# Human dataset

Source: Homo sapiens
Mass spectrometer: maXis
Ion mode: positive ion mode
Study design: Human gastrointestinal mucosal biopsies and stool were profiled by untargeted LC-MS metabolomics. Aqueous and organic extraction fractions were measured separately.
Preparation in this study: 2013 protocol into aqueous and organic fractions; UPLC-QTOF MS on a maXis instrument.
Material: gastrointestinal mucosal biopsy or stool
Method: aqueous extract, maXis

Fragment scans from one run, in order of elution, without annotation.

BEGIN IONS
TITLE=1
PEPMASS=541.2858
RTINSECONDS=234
110.071 36
141.102 37
156.076 100
157.080 10
169.097 57
183.148 16
211.142 17
249.121 16
255.144 23
270.144 14
298.138 27
423.232 31
424.239 10
484.743 13
END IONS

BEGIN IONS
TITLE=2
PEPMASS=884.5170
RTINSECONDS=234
216.132 33
299.170 50
299.210 41
327.201 88
328.207 46
426.268 60
427.266 37
497.305 67
580.309 35
583.315 57
682.388 91
683.392 39
795.474 41
884.517 100
END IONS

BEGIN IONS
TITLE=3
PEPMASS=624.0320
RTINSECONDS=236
393.969 3
413.975 2
455.985 3
475.991 3
477.987 5
540.004 11
558.014 4
622.029 100
END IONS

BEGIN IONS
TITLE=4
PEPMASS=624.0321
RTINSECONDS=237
331.952 2
393.969 4
415.970 2
455.986 3
475.991 3
477.987 5
540.005 12
558.014 4
622.028 100
624.031 2
END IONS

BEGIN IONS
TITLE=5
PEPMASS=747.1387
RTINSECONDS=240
129.102 100
155.083 26
167.082 22
199.105 30
227.100 30
241.080 27
250.114 31
286.136 28
370.698 37
393.214 22
492.282 56
493.275 23
646.342 24
740.387 27
END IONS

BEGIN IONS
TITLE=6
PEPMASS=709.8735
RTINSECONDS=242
102.056 24
129.102 100
136.074 32
169.131 71
197.127 47
199.108 35
226.121 23
227.104 41
230.147 56
240.130 30
296.189 25
485.266 26
525.340 24
622.023 33
END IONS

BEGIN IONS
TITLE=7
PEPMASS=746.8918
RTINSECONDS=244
129.101 100
136.076 48
155.080 39
183.151 37
199.106 29
201.125 48
230.150 34
363.204 33
393.210 33
492.280 55
571.317 34
628.340 36
689.397 32
725.389 68
END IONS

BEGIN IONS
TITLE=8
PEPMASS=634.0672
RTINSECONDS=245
120.080 100
129.101 26
130.050 36
147.076 26
187.069 32
213.086 64
227.157 31
235.101 29
249.123 38
320.129 25
341.194 43
383.187 32
407.153 33
412.236 27
END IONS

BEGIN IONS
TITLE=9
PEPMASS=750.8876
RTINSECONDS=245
129.102 100
130.104 31
136.076 32
169.134 46
199.107 30
230.147 59
237.121 28
378.198 54
393.216 35
474.274 29
492.279 42
539.999 32
547.285 33
602.314 29
END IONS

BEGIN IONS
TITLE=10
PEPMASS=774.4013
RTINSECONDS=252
120.079 34
129.102 44
199.107 40
211.144 80
227.101 61
298.138 100
339.201 46
383.225 44
411.220 63
412.225 50
445.204 43
558.291 49
659.340 64
774.398 75
END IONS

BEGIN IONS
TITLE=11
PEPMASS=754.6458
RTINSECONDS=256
116.070 18
129.102 100
136.074 20
155.082 25
226.118 23
230.147 28
237.122 22
378.201 37
393.210 23
474.270 19
492.280 61
493.286 21
547.289 19
660.372 19
END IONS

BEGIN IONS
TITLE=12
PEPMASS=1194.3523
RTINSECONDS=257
156.076 86
313.151 43
356.137 76
420.222 55
549.266 53
557.292 42
606.319 46
662.349 55
910.452 74
910.960 100
911.458 46
912.423 88
913.425 37
1194.352 45
END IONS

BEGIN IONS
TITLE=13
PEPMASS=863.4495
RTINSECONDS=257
173.091 16
173.129 100
174.132 23
183.148 27
199.107 22
201.123 76
211.144 22
243.106 28
272.158 61
325.186 24
355.204 15
373.203 29
453.246 30
552.305 17
END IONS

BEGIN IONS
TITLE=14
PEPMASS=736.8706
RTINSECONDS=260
102.055 48
129.101 45
132.102 90
159.091 67
186.124 23
187.070 48
201.087 27
203.139 100
214.118 26
244.091 73
245.077 33
258.106 38
315.126 25
471.270 27
END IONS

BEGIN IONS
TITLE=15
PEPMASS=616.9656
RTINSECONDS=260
110.071 47
129.101 71
136.076 100
147.076 45
161.092 86
186.087 58
187.075 77
189.084 69
237.123 57
256.128 47
270.143 49
374.159 45
540.005 85
558.019 57
END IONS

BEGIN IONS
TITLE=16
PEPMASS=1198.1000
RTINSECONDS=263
156.074 83
356.137 72
380.142 50
420.218 86
456.719 88
468.250 48
557.288 62
910.448 77
910.958 64
911.460 44
912.425 100
913.424 64
1011.494 44
1198.097 68
END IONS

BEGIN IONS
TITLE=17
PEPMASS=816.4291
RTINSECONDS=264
110.069 51
129.103 24
185.088 17
195.109 29
199.103 18
211.144 21
223.150 21
280.139 100
327.154 22
354.161 19
393.222 31
427.229 40
622.036 20
816.427 25
END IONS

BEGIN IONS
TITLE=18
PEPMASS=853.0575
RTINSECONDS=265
104.052 50
185.091 42
256.127 28
258.087 29
292.077 50
305.098 63
374.119 28
408.103 45
431.139 42
465.126 100
466.131 33
485.232 37
588.307 30
768.888 26
END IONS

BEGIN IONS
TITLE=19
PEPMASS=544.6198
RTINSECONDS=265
110.071 70
120.081 55
169.099 22
209.101 74
210.102 27
219.138 20
252.141 21
262.131 29
280.138 100
336.167 23
338.685 19
393.219 35
405.220 24
476.260 27
END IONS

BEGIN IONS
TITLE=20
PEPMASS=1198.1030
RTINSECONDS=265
101.072 35
120.079 54
129.103 36
240.134 48
352.152 32
356.140 62
428.242 40
456.711 42
606.318 42
910.445 63
910.954 43
912.421 100
913.428 44
1159.553 32
END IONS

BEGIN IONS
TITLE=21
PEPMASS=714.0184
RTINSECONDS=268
120.080 100
129.101 25
207.113 35
213.084 33
226.156 42
235.107 20
249.122 90
277.115 84
284.126 24
320.120 28
346.136 26
364.148 21
407.156 20
471.327 30
END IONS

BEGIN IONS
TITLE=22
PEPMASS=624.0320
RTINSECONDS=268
393.969 2
413.976 2
455.986 2
475.991 3
477.988 6
540.005 12
558.014 3
622.029 100
624.032 2
END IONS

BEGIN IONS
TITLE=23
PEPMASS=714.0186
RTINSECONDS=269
120.080 100
121.082 16
129.101 24
207.112 36
213.086 25
226.155 41
235.104 15
249.123 56
277.117 30
284.122 21
303.110 19
346.139 16
407.156 22
471.327 22
END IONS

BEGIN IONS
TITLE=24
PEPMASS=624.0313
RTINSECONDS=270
393.969 3
415.970 2
455.985 2
475.991 3
477.989 4
540.005 14
558.014 4
622.029 100
624.033 2
END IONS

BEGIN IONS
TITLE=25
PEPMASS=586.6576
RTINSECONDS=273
120.081 70
129.102 81
155.080 40
173.125 26
187.069 25
198.123 27
199.107 38
226.118 47
227.103 56
233.163 100
413.162 38
430.192 35
536.321 33
558.013 29
END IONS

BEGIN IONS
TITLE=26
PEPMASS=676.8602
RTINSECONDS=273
110.072 100
129.102 57
169.098 70
181.105 29
183.148 49
209.102 68
211.144 43
282.179 36
298.140 70
411.218 29
427.226 52
546.248 29
567.800 33
620.322 32
END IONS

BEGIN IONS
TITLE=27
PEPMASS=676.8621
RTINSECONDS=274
110.071 93
141.102 80
169.097 100
181.109 44
183.148 93
209.104 86
211.143 68
249.126 41
270.144 44
278.123 42
282.178 44
298.138 85
427.231 53
676.861 76
END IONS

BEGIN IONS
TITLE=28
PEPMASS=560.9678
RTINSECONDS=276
110.071 21
132.083 13
146.059 26
159.091 15
166.060 26
188.070 100
189.073 21
205.096 18
209.136 16
220.108 21
237.135 50
318.179 13
350.217 22
451.261 22
END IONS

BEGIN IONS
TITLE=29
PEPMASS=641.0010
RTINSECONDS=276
110.071 46
120.081 30
129.102 60
165.033 22
195.119 19
213.089 36
230.148 40
393.970 19
422.240 22
538.449 21
541.990 19
582.039 21
602.022 100
603.039 22
END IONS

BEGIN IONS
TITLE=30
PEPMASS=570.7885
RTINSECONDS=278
120.079 29
129.102 100
155.082 49
156.079 15
173.090 34
186.126 35
195.109 19
197.132 18
201.087 25
209.105 21
279.151 17
363.694 18
533.268 19
566.816 17
END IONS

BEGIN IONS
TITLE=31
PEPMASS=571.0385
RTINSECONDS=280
106.886 22
110.072 30
113.072 20
120.077 39
129.103 100
199.103 36
224.099 39
226.151 28
227.097 30
228.172 26
237.144 20
242.190 26
284.082 24
545.219 20
END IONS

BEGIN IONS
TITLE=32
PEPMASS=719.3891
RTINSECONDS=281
120.081 39
129.102 62
155.082 16
187.107 100
188.108 16
199.106 44
226.117 20
227.102 36
228.171 14
288.154 19
339.196 15
432.197 16
548.299 15
713.367 15
END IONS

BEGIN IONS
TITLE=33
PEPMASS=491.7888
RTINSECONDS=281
124.080 31
133.085 100
136.077 30
174.073 30
177.116 70
183.082 35
186.015 34
226.124 32
240.101 31
313.202 65
341.133 31
350.053 30
391.215 37
435.536 30
END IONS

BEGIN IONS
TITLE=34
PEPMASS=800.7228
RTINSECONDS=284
120.080 42
129.102 100
136.074 38
155.081 30
167.080 25
187.069 38
199.108 55
226.117 52
227.100 35
230.149 56
242.184 25
318.139 33
487.228 30
554.286 30
END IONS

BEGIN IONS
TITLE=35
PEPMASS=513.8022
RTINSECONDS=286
124.078 17
128.053 16
133.085 100
144.079 44
146.095 15
174.131 16
177.112 83
188.100 24
195.133 16
199.128 17
264.103 17
331.171 19
355.069 17
384.133 17
END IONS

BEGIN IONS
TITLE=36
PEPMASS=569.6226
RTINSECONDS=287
110.071 26
120.080 100
121.085 8
129.104 25
181.104 8
186.121 9
187.144 9
191.116 31
209.101 8
219.111 10
229.113 10
260.086 15
366.173 11
505.260 9
END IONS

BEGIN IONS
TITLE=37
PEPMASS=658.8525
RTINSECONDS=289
110.070 25
120.080 31
129.102 100
136.076 33
155.082 40
173.129 27
199.107 84
227.102 70
242.112 41
294.185 30
327.203 22
517.236 23
628.345 32
646.350 26
END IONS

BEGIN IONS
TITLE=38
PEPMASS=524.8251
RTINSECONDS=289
89.022 17
102.068 38
124.083 19
133.085 100
144.077 30
146.094 16
155.100 34
174.078 16
177.111 68
221.135 18
233.081 15
279.138 15
287.142 15
463.254 16
END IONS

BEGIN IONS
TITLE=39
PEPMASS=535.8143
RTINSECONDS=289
103.071 14
131.069 15
133.086 86
134.089 27
144.076 82
155.098 29
166.090 43
175.098 15
177.111 100
178.116 17
188.100 29
221.138 31
233.065 16
435.215 14
END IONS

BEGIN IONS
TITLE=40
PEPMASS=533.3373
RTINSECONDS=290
124.083 37
129.098 21
131.069 24
133.085 100
144.080 24
146.089 37
155.097 32
177.110 57
188.105 27
221.137 22
225.118 24
231.053 25
233.068 23
463.258 21
END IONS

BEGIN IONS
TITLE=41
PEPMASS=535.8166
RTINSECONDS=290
120.079 26
124.078 36
133.085 100
144.079 47
145.086 27
166.091 38
177.113 94
221.146 28
233.061 30
287.141 26
375.194 31
437.762 27
464.240 28
479.242 27
END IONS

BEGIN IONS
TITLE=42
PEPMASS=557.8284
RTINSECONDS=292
102.068 17
117.092 14
129.101 16
131.071 14
133.086 100
134.090 14
144.077 56
166.090 35
175.094 18
177.113 53
221.136 26
243.119 17
283.173 22
331.172 18
END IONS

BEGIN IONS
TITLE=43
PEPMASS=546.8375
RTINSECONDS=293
102.066 39
124.079 27
129.101 20
133.086 100
144.077 26
146.092 22
166.090 16
176.795 10
177.111 76
202.119 16
221.139 25
265.163 19
419.215 11
444.748 10
END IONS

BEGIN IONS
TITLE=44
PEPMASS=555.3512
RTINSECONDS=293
102.067 12
124.079 20
129.102 25
133.084 100
136.076 12
144.075 55
155.100 17
157.131 13
177.113 58
188.101 23
216.098 17
221.136 16
240.109 12
453.230 12
END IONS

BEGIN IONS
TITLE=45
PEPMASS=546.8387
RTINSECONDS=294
113.057 16
124.081 39
129.099 17
133.085 100
134.086 20
144.077 45
155.096 22
159.097 29
168.104 15
177.113 75
221.138 33
245.076 16
360.408 16
413.273 20
END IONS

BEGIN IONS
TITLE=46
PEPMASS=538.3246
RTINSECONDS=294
90.011 15
102.068 49
110.072 16
124.082 22
129.105 21
133.086 100
134.086 21
136.084 15
138.062 18
155.099 26
177.112 30
189.906 15
319.844 16
483.114 15
END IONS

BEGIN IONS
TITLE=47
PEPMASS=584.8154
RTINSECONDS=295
110.072 78
120.080 60
128.105 21
129.102 73
141.100 22
169.096 53
173.128 41
181.107 27
209.101 56
280.140 42
294.181 22
298.137 22
582.321 100
582.820 78
END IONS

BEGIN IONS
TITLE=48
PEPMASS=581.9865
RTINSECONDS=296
110.071 86
120.081 75
129.103 100
144.075 45
166.089 93
169.097 90
173.127 69
177.111 60
185.164 48
187.142 66
201.123 67
209.102 90
226.118 46
393.220 50
END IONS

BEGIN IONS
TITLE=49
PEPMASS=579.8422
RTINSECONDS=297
124.081 33
129.100 17
133.086 100
144.077 50
166.089 31
177.112 78
178.114 14
185.163 24
188.102 28
201.124 13
209.100 14
210.115 16
221.135 23
283.169 13
END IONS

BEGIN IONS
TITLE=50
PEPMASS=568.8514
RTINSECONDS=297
102.067 32
124.082 20
133.086 100
134.090 9
144.077 21
146.093 17
155.098 11
166.091 14
175.095 8
177.112 60
199.093 9
221.138 11
243.115 11
437.248 9
END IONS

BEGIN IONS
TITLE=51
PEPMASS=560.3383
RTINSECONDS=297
102.067 13
117.096 8
124.081 15
129.101 16
133.085 100
155.096 21
177.112 39
178.118 10
198.163 9
270.189 8
361.000 9
362.672 9
444.748 9
504.077 10
END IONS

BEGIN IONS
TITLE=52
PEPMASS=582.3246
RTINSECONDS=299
102.067 33
124.080 24
129.103 26
133.085 100
141.100 15
146.092 28
155.097 33
169.097 22
177.111 44
178.114 12
185.164 16
213.165 12
269.134 13
582.322 42
END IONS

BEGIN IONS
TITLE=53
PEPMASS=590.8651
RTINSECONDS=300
102.066 19
124.080 18
129.104 12
133.085 100
144.076 24
146.094 22
155.096 10
166.092 11
175.093 9
177.111 72
199.123 17
219.122 8
221.137 19
265.161 8
END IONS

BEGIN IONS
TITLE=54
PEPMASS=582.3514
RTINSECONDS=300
102.067 36
110.068 18
111.070 10
113.057 17
124.083 35
133.086 100
134.088 12
155.096 14
175.096 16
177.112 44
185.166 12
213.160 11
226.120 11
558.006 14
END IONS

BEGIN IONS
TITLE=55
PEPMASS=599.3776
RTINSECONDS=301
102.066 21
124.083 14
129.104 13
133.085 100
136.073 13
144.076 45
155.099 30
166.088 33
177.111 61
221.136 32
233.136 10
265.167 17
349.191 9
393.210 10
END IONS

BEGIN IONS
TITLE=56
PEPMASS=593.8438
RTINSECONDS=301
120.082 15
129.105 15
131.071 27
133.085 100
135.088 14
144.076 66
146.093 19
155.094 19
166.092 25
177.111 43
219.122 15
221.137 20
287.144 12
331.169 12
END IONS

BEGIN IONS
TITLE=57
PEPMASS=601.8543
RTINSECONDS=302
102.068 58
117.093 18
124.080 51
131.071 14
133.086 100
144.075 23
146.090 12
155.099 47
159.096 12
166.087 24
175.098 12
177.112 77
177.142 11
210.118 13
END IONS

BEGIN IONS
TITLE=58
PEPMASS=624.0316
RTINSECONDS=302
393.968 3
413.975 2
415.971 2
455.985 3
475.991 3
477.987 4
540.005 11
558.014 4
622.029 100
624.032 2
END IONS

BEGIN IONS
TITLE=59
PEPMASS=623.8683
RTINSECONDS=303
393.970 2
475.992 3
477.987 4
540.005 11
558.015 3
622.029 100
END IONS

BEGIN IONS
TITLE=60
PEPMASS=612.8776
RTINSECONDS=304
102.067 38
129.105 13
133.085 100
134.088 11
142.089 9
144.077 11
146.091 9
155.098 15
166.089 13
175.097 10
177.111 68
210.109 12
221.141 18
391.193 14
END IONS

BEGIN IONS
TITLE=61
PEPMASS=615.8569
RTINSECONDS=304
120.080 16
124.079 20
129.102 17
131.070 22
133.085 100
134.087 25
144.077 41
155.097 29
166.089 27
177.111 85
178.115 14
188.103 25
221.137 36
229.084 15
END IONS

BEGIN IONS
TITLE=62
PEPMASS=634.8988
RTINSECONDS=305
102.068 14
110.074 13
120.080 12
124.081 21
131.073 12
133.087 100
144.077 23
155.099 17
166.092 19
177.113 79
178.117 8
188.104 10
221.139 22
308.172 9
END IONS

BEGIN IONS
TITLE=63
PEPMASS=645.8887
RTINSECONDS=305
102.067 7
117.091 9
131.072 11
133.087 100
144.078 61
155.099 11
166.090 56
177.114 69
178.117 7
188.104 25
210.117 9
221.141 24
309.195 7
567.301 7
END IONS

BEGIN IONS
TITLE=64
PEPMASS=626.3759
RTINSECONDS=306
102.069 14
120.083 8
124.081 17
133.087 62
146.095 8
155.099 12
177.113 25
221.139 9
540.010 6
541.013 15
559.020 6
622.041 8
623.038 100
624.039 33
END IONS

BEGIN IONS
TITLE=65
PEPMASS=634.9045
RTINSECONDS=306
102.069 30
124.082 25
133.089 100
144.078 49
146.096 12
155.103 13
166.092 18
168.108 10
177.115 78
178.116 11
199.131 11
209.108 10
221.143 24
308.175 17
END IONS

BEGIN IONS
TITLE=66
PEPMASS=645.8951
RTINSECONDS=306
102.069 12
124.084 7
133.088 100
144.080 38
155.102 9
166.094 24
175.099 9
177.115 49
188.106 17
210.122 15
221.140 20
265.167 8
309.195 7
644.026 10
END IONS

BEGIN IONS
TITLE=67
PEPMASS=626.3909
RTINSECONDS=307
102.070 11
120.083 4
133.088 23
146.096 6
155.100 9
177.115 11
416.979 4
540.016 5
541.019 11
542.017 4
559.027 7
622.040 5
623.043 100
624.045 35
END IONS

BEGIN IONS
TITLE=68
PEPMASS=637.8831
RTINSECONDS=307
102.067 38
110.073 51
120.085 28
133.088 99
144.079 74
155.099 24
166.091 45
177.114 100
178.121 25
188.104 31
212.104 26
221.142 55
283.143 26
602.033 29
END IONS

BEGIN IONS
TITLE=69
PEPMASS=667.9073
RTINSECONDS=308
102.070 12
133.088 100
144.079 39
155.102 21
166.092 44
177.115 83
178.118 13
188.105 23
210.121 22
221.142 32
265.168 15
622.040 60
623.041 12
655.357 12
END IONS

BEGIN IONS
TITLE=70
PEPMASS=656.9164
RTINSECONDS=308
102.069 24
124.082 17
133.088 100
134.092 14
144.079 23
146.096 17
155.102 21
166.093 24
175.100 12
177.114 74
178.122 7
188.106 7
199.131 10
221.142 22
END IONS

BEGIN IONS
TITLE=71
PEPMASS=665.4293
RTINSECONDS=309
102.069 17
124.083 21
133.089 100
144.080 39
146.095 13
155.101 16
166.092 55
177.115 93
178.118 15
188.104 23
199.127 12
221.141 36
622.039 85
623.044 13
END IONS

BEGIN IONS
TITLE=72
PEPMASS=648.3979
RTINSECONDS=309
90.067 9
102.068 44
111.076 10
120.085 8
124.081 17
133.087 100
134.090 14
146.095 23
155.099 20
168.106 10
175.098 9
177.112 51
178.117 10
216.098 8
END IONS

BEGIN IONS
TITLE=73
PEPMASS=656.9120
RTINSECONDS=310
102.067 36
124.081 23
133.086 100
134.090 17
144.078 43
146.096 16
155.102 19
166.087 26
168.108 13
177.114 69
188.103 25
199.126 23
221.142 28
265.165 13
END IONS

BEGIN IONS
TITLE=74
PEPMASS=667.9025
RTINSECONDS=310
102.069 19
124.082 11
133.087 62
134.093 8
144.077 43
166.092 19
177.114 46
188.104 24
210.119 10
221.139 16
243.154 9
309.189 8
622.034 100
623.036 14
END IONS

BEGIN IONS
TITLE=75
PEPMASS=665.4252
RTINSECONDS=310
102.069 6
113.059 5
129.103 10
133.088 30
144.079 17
155.102 8
166.090 21
168.108 6
177.116 17
188.103 10
221.141 9
475.996 5
622.034 100
623.034 21
END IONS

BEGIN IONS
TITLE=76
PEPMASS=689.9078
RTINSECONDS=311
129.102 11
133.086 100
134.091 8
144.077 57
146.093 7
166.088 37
177.112 72
178.114 12
188.102 29
210.118 9
221.138 22
265.162 7
331.177 7
435.217 7
END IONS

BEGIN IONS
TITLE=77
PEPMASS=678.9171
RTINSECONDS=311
102.067 10
124.080 23
133.085 100
134.090 9
144.076 19
146.092 14
155.098 21
166.090 19
168.106 10
175.094 9
177.111 83
199.123 13
221.136 24
265.161 10
END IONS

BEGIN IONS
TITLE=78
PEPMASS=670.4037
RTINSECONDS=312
102.067 33
110.073 10
124.080 39
129.101 12
131.068 14
133.085 100
146.094 21
155.099 33
166.088 9
177.112 60
199.124 10
221.138 20
622.023 24
623.034 10
END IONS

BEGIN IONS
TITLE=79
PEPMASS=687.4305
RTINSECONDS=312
102.068 8
124.080 8
133.085 100
144.076 50
146.092 8
155.100 9
166.089 30
177.112 57
178.116 9
188.102 11
210.114 12
221.137 19
265.164 13
602.020 8
END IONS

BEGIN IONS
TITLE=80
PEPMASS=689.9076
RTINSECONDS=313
102.067 17
124.079 18
129.102 15
133.086 100
134.088 21
144.076 60
155.098 29
166.090 43
177.112 89
178.111 15
188.102 26
221.139 21
254.142 16
540.003 22
END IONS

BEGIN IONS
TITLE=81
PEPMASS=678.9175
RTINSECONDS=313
102.067 10
110.070 19
124.081 17
129.101 15
133.085 100
144.077 23
155.099 20
166.090 15
177.111 77
188.103 11
197.126 10
221.137 14
232.127 10
540.011 10
END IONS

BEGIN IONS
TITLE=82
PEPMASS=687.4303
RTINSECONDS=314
110.070 48
124.075 34
129.101 56
133.087 98
144.077 47
159.088 40
166.090 53
177.114 100
201.120 36
209.100 59
212.099 45
221.136 40
602.025 52
659.335 32
END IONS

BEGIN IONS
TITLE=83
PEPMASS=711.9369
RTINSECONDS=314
102.068 10
129.104 12
132.105 9
133.089 100
134.092 12
144.080 57
155.100 20
166.094 48
177.115 77
188.106 28
199.131 10
210.119 13
221.143 32
232.132 15
END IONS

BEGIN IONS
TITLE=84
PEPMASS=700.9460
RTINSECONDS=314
102.069 15
124.084 22
131.074 8
133.089 100
144.080 30
146.096 13
155.102 11
166.093 22
175.099 13
177.116 62
178.118 12
199.129 19
210.118 10
221.142 24
END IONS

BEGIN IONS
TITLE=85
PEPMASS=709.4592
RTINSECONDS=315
102.069 20
110.074 37
132.103 16
133.089 100
144.079 64
155.101 27
166.093 22
173.095 23
177.116 82
178.119 14
188.106 24
199.129 13
221.142 34
265.169 14
END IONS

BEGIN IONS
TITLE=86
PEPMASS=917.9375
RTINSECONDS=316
129.108 40
136.082 23
166.093 10
172.123 33
212.112 13
217.147 100
218.149 11
223.118 9
227.113 9
230.124 9
245.143 19
297.205 11
325.201 9
618.344 9
END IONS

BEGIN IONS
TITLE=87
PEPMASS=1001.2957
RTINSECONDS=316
129.108 31
136.082 13
172.123 28
212.112 11
217.147 100
218.149 10
227.113 8
230.123 7
245.143 22
297.204 9
325.201 8
618.344 7
740.425 8
979.193 8
END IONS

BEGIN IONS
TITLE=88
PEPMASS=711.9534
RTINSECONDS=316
110.076 25
120.085 27
129.108 100
133.091 66
136.082 42
149.081 30
177.120 29
187.153 52
201.132 22
215.147 30
244.103 23
260.118 62
373.203 26
661.436 23
END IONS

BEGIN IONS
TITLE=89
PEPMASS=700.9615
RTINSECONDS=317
110.076 35
129.108 65
133.091 90
136.080 35
144.080 31
149.084 40
166.097 27
169.140 31
177.120 100
187.152 35
212.109 31
214.162 44
231.117 28
240.143 30
END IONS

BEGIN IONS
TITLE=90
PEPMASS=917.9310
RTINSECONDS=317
129.107 46
136.081 25
166.092 11
172.122 37
212.111 15
217.145 100
218.147 11
223.116 12
226.126 11
227.111 12
230.122 10
245.140 20
297.202 11
618.338 10
END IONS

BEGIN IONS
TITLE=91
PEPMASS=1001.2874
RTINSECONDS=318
129.107 31
136.081 16
172.121 34
212.110 12
217.145 100
218.147 12
227.111 9
230.121 8
245.140 26
297.202 11
325.197 8
618.338 8
740.420 8
979.368 8
END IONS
